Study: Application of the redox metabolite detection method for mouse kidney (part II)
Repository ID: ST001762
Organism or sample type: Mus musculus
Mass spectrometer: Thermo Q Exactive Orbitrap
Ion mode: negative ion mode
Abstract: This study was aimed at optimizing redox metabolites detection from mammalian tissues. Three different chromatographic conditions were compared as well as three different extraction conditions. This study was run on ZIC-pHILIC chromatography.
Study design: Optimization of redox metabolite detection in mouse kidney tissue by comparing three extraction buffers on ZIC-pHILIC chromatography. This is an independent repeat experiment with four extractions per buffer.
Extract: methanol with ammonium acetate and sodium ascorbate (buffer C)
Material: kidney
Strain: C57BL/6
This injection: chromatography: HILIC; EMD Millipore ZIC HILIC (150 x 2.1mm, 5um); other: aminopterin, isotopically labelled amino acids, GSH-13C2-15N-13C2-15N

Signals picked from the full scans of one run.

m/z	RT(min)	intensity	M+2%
406.063	5.27	2.0e5	-
250.050	5.27	1.8e5	-
288.041	5.27	1.2e5	-
302.069	5.27	9.5e4	-
266.151	5.27	9.0e4	-
278.034	5.27	7.9e4	-
294.135	5.27	7.5e4	-
136.028	5.29	7.3e5	-
408.060	5.29	6.7e5	-
315.034	5.29	4.7e5	-
89.047	5.29	3.3e5	-
309.026	5.29	3.0e5	-
343.069	5.29	2.5e5	-
331.008	5.29	1.7e5	-
361.076	5.29	1.1e5	-
275.040	5.29	1.1e5	-
267.233	5.29	1.0e5	-
301.057	5.29	8.5e4	-
243.068	5.29	8.2e4	-
227.072	5.29	7.3e4	-
250.145	5.31	1.1e5	-
189.058	5.31	3.8e5	-
245.030	5.31	3.3e5	-
219.014	5.31	2.3e5	-
451.073	5.31	1.8e5	-
90.031	5.31	1.6e5	-
412.056	5.31	8.2e4	-
294.048	5.31	8.1e4	-
372.972	5.31	7.9e4	-
224.000	5.31	7.2e4	-
172.987	5.34	4.4e5	-
220.009	5.34	3.0e5	-
219.045	5.34	2.9e5	-
237.062	5.34	1.4e5	-
255.032	5.34	1.3e5	-
410.055	5.34	9.4e4	-
328.981	5.34	8.5e4	-
424.005	5.34	8.2e4	-
220.029	5.34	8.0e4	-
242.221	5.34	7.7e4	-
226.083	5.34	7.5e4	-
223.964	5.36	1.5e5	-
473.055	5.36	1.1e5	-
350.053	5.36	1.0e5	-
185.155	5.36	9.9e4	-
227.071	5.36	8.6e4	-
259.046	5.36	7.3e4	-
294.994	5.39	4.8e5	-
114.936	5.39	2.1e5	-
763.566	5.39	1.8e5	-
203.104	5.39	1.8e5	-
346.059	5.39	1.7e5	-
72.993	5.39	1.6e5	-
347.043	5.39	1.5e5	-
405.066	5.39	1.4e5	-
349.041	5.39	1.3e5	-
250.008	5.39	1.1e5	-
171.078	5.39	1.0e5	-
234.988	5.39	1.0e5	-
250.145	5.39	9.5e4	-
248.078	5.39	8.9e4	-
253.046	5.39	8.2e4	-
280.236	5.39	8.2e4	-
238.128	5.39	8.1e4	-
367.014	5.39	8.1e4	-
419.076	5.39	8.1e4	-
309.174	5.39	7.6e4	-
346.047	5.39	7.4e4	-
220.147	5.39	7.3e4	-
265.164	5.39	7.2e4	-
303.053	5.41	1.7e5	-
162.023	5.41	4.0e5	-
244.051	5.41	3.1e5	-
251.004	5.41	3.0e5	-
335.017	5.41	2.0e5	-
293.997	5.41	1.4e5	-
441.082	5.41	1.3e5	-
158.127	5.41	1.2e5	-
248.023	5.41	7.3e4	-
115.021	5.44	2.2e5	-
270.975	5.44	1.6e5	-
228.205	5.44	1.1e5	-
112.986	5.44	1.0e5	-
331.030	5.44	8.6e4	-
508.136	5.44	7.7e4	-
287.990	5.44	7.4e4	-
220.029	5.44	7.3e4	-
313.035	5.46	6.6e5	-
89.002	5.46	2.9e5	-
187.049	5.46	1.8e5	-
399.237	5.46	1.6e5	-
172.025	5.46	1.6e5	-
334.078	5.46	1.2e5	-
193.024	5.46	1.0e5	-
224.000	5.46	9.1e4	-
320.044	5.46	8.9e4	-
289.037	5.48	3.0e5	-
235.082	5.49	2.9e5	-
297.153	5.49	1.4e5	-
239.140	5.49	1.1e5	-
